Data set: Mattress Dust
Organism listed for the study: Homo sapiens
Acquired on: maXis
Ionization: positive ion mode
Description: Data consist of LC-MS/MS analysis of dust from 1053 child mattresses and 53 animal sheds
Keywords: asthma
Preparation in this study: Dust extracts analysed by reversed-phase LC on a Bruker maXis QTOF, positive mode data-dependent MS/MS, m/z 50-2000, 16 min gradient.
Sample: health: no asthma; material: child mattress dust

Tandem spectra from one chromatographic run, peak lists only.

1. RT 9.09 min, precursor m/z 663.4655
663.466(999)

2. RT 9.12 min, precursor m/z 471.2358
142.940(161)
283.264(102)
391.279(78)
471.236(999)

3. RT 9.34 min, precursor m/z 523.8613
133.089(776)
144.077(823)
177.111(999)
333.185(503)

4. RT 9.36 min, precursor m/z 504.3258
115.964(60)
133.085(61)
144.078(66)
209.082(43)
221.137(35)
289.156(40)
377.215(66)
501.375(52)
504.326(999)

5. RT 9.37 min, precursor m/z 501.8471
133.086(979)
144.075(777)
177.110(737)
221.138(696)
377.214(999)

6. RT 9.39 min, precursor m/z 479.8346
133.087(999)
144.076(518)
177.112(693)
221.139(301)
283.177(357)
289.166(529)
333.189(520)
377.218(412)
443.310(322)

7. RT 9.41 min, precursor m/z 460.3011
133.089(101)
177.110(62)
457.350(78)
460.299(999)

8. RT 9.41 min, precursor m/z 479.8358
133.086(767)
144.074(999)
166.089(556)
177.116(808)
333.191(556)

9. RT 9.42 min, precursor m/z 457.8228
133.087(911)
177.111(711)
218.095(541)
221.138(687)
277.091(531)
375.190(599)
377.211(999)

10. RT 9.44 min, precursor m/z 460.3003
133.084(55)
144.077(65)
457.790(51)
460.299(999)

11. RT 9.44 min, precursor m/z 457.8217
144.074(999)
166.091(789)
177.113(764)
188.103(693)
333.184(706)

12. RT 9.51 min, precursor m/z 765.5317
765.532(999)
